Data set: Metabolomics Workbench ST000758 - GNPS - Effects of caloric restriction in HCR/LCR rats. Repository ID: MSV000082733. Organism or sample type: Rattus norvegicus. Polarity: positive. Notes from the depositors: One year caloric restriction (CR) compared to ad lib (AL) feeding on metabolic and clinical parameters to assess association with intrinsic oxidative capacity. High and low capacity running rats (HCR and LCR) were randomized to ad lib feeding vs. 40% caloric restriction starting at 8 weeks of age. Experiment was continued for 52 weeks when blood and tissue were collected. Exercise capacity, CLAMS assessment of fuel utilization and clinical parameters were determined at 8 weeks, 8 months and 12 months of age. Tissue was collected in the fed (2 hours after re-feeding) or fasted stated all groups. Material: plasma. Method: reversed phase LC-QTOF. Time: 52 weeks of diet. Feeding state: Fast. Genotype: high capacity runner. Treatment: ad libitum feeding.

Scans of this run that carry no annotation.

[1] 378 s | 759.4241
86.0981(3)|125.0007(9)|184.0738(100)|184.9625(6)|185.0764(42)|496.3387(3)|497.3430(4)|576.5057(2)|757.1339(20)

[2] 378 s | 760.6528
86.0981(3)|125.0006(5)|184.0738(100)|185.0767(55)|186.0783(27)|758.1267(14)

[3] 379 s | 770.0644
184.0743(4)|369.3539(2)|579.5331(13)|580.5377(100)|581.5383(18)|721.4719(2)|752.5518(6)|758.5674(13)|759.5708(11)|770.0552(4)

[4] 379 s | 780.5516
146.9818(1)|184.0734(4)|575.5008(4)|597.4847(11)|721.4756(16)|758.5662(8)|759.5717(7)|760.5743(3)|761.5767(1)|780.5481(100)

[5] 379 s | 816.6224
184.0735(12)|758.5670(100)|816.6202(20)

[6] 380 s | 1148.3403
184.0740(5)|579.5281(4)|580.5296(4)|721.4748(3)|746.5682(2)|758.5675(100)|759.5706(14)|760.5729(3)|780.5492(57)|781.5571(9)|782.5692(2)|784.5946(3)|1148.3340(45)

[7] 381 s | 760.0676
86.0977(2)|124.9998(5)|184.0734(100)|185.0762(22)|186.0768(2)|757.1334(3)

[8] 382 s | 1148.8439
184.0723(5)|746.5582(3)|758.5658(100)|759.5740(16)|760.5741(4)|780.5482(17)|781.5478(8)|782.5593(2)|784.5827(8)|785.5859(2)|1148.8379(29)

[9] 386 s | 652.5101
135.1183(3)|147.1150(3)|161.1339(4)|203.1788(2)|215.1791(2)|243.2112(4)|249.1144(2)|267.1219(2)|369.3526(100)|617.5142(16)|635.5316(5)

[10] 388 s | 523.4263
59.0643(1)|81.0714(1)|93.0743(1)|119.0870(1)|132.1380(1)|133.1041(1)|137.0686(2)|147.1154(3)|155.0808(10)|161.1322(1)|175.1482(3)|202.2199(1)|221.2254(1)|247.2447(1)|287.2684(1)|369.3542(28)|440.2585(1)|505.3412(1)|523.4233(100)

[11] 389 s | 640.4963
135.1180(2)|147.1167(2)|161.1324(3)|215.1807(2)|233.2272(2)|243.2131(3)|255.1244(3)|369.3513(100)|370.3558(7)|371.3558(6)|605.4565(4)|623.3178(14)|623.4786(4)|640.4958(56)

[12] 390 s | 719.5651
147.1172(1)|161.1331(1)|184.0728(13)|185.0767(2)|243.2112(1)|287.2749(1)|315.1983(1)|333.2050(2)|351.2164(4)|369.3516(19)|370.3535(1)|383.3297(1)|701.5494(2)|702.5527(1)|719.5729(100)

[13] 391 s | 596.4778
57.0717(3)|59.0642(2)|161.1280(1)|165.0928(4)|179.1167(4)|193.0879(2)|205.1969(1)|207.1024(14)|207.1310(1)|211.0991(6)|221.1191(1)|225.1127(16)|227.0894(5)|228.0920(1)|263.1585(1)|291.1578(6)|309.1715(25)|369.3517(20)|370.3477(3)|370.3789(1)|381.3549(1)|421.3304(5)|463.3778(2)|477.3915(3)|477.4073(1)|501.5298(2)|523.4045(2)|533.4662(5)|533.4880(2)|561.4539(19)|561.4734(4)|561.5447(3)|578.4484(4)|579.4572(36)|579.5716(2)|596.4758(100)

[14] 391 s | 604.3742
147.1152(3)|159.0638(2)|201.1132(3)|243.2128(2)|259.2420(3)|369.3513(100)|427.2511(68)|471.2247(2)|526.4196(3)|569.3346(13)|569.4545(11)|586.4761(3)|587.3448(8)|587.4683(5)|604.3691(4)

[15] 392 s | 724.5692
263.2324(2)|313.2766(5)|337.2731(5)|356.2059(2)|369.3479(7)|369.3665(2)|370.3613(3)|383.3373(2)|395.3403(1)|397.3355(1)|411.3083(3)|427.3043(17)|451.3036(12)|451.3323(2)|575.5024(34)|575.5453(1)|591.4803(3)|595.3151(2)|651.3975(1)|664.4417(2)|664.4952(1)|665.5243(1)|666.4914(2)|666.5173(2)|671.5766(1)|689.5005(1)|689.5371(6)|706.5334(2)|706.5688(2)|707.3950(2)|707.4158(2)|707.4478(3)|707.5078(1)|707.5275(3)|707.5547(2)|724.5695(100)

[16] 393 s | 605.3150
117.0109(5)|151.1457(1)|219.1229(1)|244.2087(1)|347.1796(2)|369.3543(15)|370.3543(15)|403.2316(1)|428.2551(6)|441.2876(3)|570.4730(4)|575.3040(37)|603.3541(1)|605.3168(100)

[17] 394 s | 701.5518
59.0616(1)|147.1182(1)|149.1360(1)|161.1306(4)|163.1469(1)|175.1480(1)|184.0744(5)|187.1472(1)|203.1741(1)|259.2440(1)|261.2526(1)|297.1844(2)|301.2934(1)|315.1942(2)|317.2147(2)|333.2085(5)|367.3387(3)|369.3509(37)|370.3528(10)|371.3630(1)|383.3308(28)|384.3401(2)|385.3412(5)|399.3309(1)|427.3084(1)|442.3241(2)|537.4745(1)|538.4936(2)|560.5240(1)|581.4935(1)|594.5085(1)|657.5301(1)|683.5388(9)|684.5447(3)|684.5651(1)|701.5522(100)

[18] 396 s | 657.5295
59.0643(10)|100.1158(10)|237.0815(100)|238.0715(30)|238.0809(8)|289.1024(84)|328.0559(7)|369.3488(73)|370.3619(61)|371.3718(37)|383.3256(20)|592.3776(43)|597.4509(19)

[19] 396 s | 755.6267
135.1183(3)|147.1176(3)|161.1312(5)|184.0733(5)|219.2092(2)|235.1660(2)|257.2284(2)|287.2751(2)|297.1819(2)|315.1959(5)|316.1972(5)|333.2050(10)|334.2090(9)|351.2148(11)|352.2213(6)|367.3357(15)|368.3394(14)|369.2263(3)|369.3522(80)|370.3554(100)|372.3629(3)|387.1816(3)|580.5317(2)|602.4615(2)|684.5375(3)|702.5525(18)|720.5637(75)|735.5637(8)|737.5788(5)|738.5688(10)

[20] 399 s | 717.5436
125.0003(2)|147.1150(4)|161.1336(5)|184.0741(100)|201.1596(3)|257.2300(3)|287.2693(3)|317.2109(8)|331.2012(5)|349.2027(17)|368.3394(4)|369.3524(62)|370.3542(10)|383.3308(27)|383.3715(3)|384.3392(7)|699.5317(21)|699.5580(16)

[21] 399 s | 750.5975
161.1299(1)|184.0733(11)|347.1870(1)|364.2122(1)|365.1946(1)|367.3397(1)|369.3521(14)|370.3566(1)|382.2223(2)|383.3318(3)|601.5156(1)|609.5155(2)|697.5319(1)|715.5306(3)|732.5551(2)|733.5460(4)|740.5768(1)|748.1875(1)|750.5924(100)

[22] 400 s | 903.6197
163.1102(6)|217.1607(10)|219.1753(68)|306.1092(9)|346.1833(4)|369.3654(12)|370.3561(7)|468.1945(6)|519.1993(28)|524.2773(46)|560.3052(6)|575.2678(15)|592.2883(10)|594.3480(10)|630.3291(9)|631.3259(51)|687.3911(21)|704.3923(5)|742.4319(7)|742.4479(7)|743.4442(10)|743.4700(7)|744.4684(8)|759.4696(11)|770.5358(5)|816.5664(5)|817.5370(5)|843.5731(38)|859.5797(8)|859.6207(6)|861.5638(16)|861.6050(5)|868.6097(5)|885.7034(4)|886.5656(6)|903.6292(100)

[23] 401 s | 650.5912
89.0626(2)|133.0879(4)|177.1125(3)|265.1013(2)|281.2416(1)|283.1759(13)|367.3000(1)|369.3497(9)|370.3636(1)|395.3740(1)|451.3571(1)|553.4377(1)|592.4748(1)|614.5652(1)|615.4741(1)|615.5005(1)|615.5960(1)|633.4395(1)|633.5410(1)|648.5155(1)|650.5916(100)

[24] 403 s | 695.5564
295.2283(3)|369.3571(4)|370.3622(2)|383.3313(100)|384.3329(6)|554.5438(2)|579.5364(2)|580.5379(41)|635.4862(4)|677.5544(22)|678.5445(10)

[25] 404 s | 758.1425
125.0013(2)|184.0736(100)|369.3506(19)|370.3550(24)|371.3596(5)|604.4804(2)|704.5688(4)|722.5843(2)

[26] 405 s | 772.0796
125.0003(2)|184.0733(90)|185.0767(7)|369.3515(42)|370.3547(27)|371.3592(3)|478.3285(5)|479.3264(2)|504.3438(9)|505.3499(3)|577.5215(5)|578.5190(4)|599.4969(12)|600.4985(6)|719.5555(3)|723.4938(14)|724.4955(11)|736.5489(3)|736.5640(2)|760.5828(100)|761.5871(79)|762.5706(2)|762.5894(3)|772.0718(40)

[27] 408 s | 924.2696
221.0833(1)|223.0631(2)|266.9989(1)|281.0518(4)|285.0105(1)|297.0830(2)|299.0616(1)|341.0185(6)|355.0702(22)|359.0296(1)|371.1015(22)|415.0381(1)|429.0890(18)|445.1195(13)|503.1093(3)|519.1389(3)|577.1230(1)|593.1557(1)|651.1454(1)|667.1806(1)|889.2325(12)|921.3122(1)|924.2697(100)

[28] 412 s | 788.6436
125.0006(4)|184.0740(100)|185.0769(48)|186.0782(21)|369.3524(2)|786.0669(14)

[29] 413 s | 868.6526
184.0737(12)|810.6006(100)|868.6546(24)

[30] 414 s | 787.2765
86.0985(3)|125.0007(7)|184.0739(100)|185.0765(29)|524.3716(3)|525.3740(2)|784.0775(2)|785.0749(12)

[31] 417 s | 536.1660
73.0483(2)|147.0657(8)|149.0455(5)|207.0335(2)|221.0842(6)|223.0642(2)|265.0207(2)|281.0510(68)|297.0816(1)|299.0620(14)|326.9664(12)|341.0179(9)|359.0260(2)|415.0360(23)|503.1073(32)|519.1381(24)|536.1647(100)

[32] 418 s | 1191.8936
184.0731(8)|776.6083(2)|786.5981(100)|787.6000(59)|788.6059(9)|808.5786(10)|809.5811(12)|810.5930(53)|811.6015(25)|812.6057(3)|1191.8846(32)

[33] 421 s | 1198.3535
184.0743(16)|369.3482(8)|370.3574(7)|502.3436(6)|506.3643(4)|603.5446(4)|695.5423(5)|786.6064(77)|787.6043(100)|788.6071(74)|789.6120(28)|789.6376(7)|790.6186(15)|800.6096(6)|805.5672(11)|805.6008(7)|806.0692(7)|808.5848(26)|809.5916(5)|810.5831(7)|811.6062(8)|816.6183(5)|824.5636(7)|836.6064(6)|836.6411(5)|1056.2345(5)|1181.4313(7)|1194.5370(10)

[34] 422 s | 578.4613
111.1202(1)|119.0866(1)|121.0638(1)|135.1218(1)|147.1173(4)|149.1323(1)|161.1340(5)|175.1488(3)|189.1553(2)|192.0996(1)|192.1094(1)|209.1233(1)|210.1127(20)|243.2069(2)|245.2202(1)|259.2415(1)|287.2684(3)|291.1612(2)|369.3523(27)|383.3387(1)|477.3934(3)|537.4153(5)|561.4435(8)|561.4629(10)|576.6108(2)|578.4527(100)

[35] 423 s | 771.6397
147.1175(2)|161.1323(3)|184.0726(29)|331.1895(3)|335.2151(2)|349.1976(4)|350.2022(4)|367.2094(5)|367.3354(3)|368.2127(3)|368.3404(3)|369.3512(90)|370.3550(100)|371.3556(4)|383.3630(3)|384.3713(6)|385.2059(8)|386.2050(3)|403.2120(16)|604.4832(3)|686.5509(3)|700.5288(2)|704.5582(2)|718.5587(8)|736.5610(17)|753.5710(3)|754.5561(17)

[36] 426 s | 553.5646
252.2682(5)|253.2718(5)|264.2692(52)|265.2725(52)|282.2802(7)|283.2831(9)|505.5150(4)|517.5177(14)|535.5272(100)

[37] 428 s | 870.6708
184.0736(11)|812.6182(100)|852.6651(3)|853.6523(3)|870.6666(58)

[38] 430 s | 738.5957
161.1324(2)|299.1991(4)|317.2105(7)|335.2218(2)|367.3337(9)|369.3519(100)|370.3547(8)|371.3582(3)|667.5466(2)|685.5518(25)|703.5604(9)|720.5762(3)|721.5705(3)|738.5970(29)

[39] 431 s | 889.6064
163.1111(5)|184.0734(2)|217.1565(3)|219.1739(51)|307.1188(5)|362.1713(13)|363.1820(6)|468.2115(4)|524.2726(10)|525.2823(6)|564.3403(9)|574.2603(3)|580.3234(2)|580.3499(5)|581.3512(7)|630.2999(2)|686.3732(25)|687.3730(2)|687.3954(3)|688.4041(3)|742.4378(14)|742.4683(2)|743.4500(22)|782.5164(4)|798.5068(12)|799.5079(100)|802.6144(5)|812.6199(2)|836.6876(3)|889.6056(89)

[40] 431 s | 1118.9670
264.2695(7)|369.3536(2)|516.5159(5)|534.5233(100)|552.5349(59)|567.4303(3)|574.5177(30)|1118.9675(36)
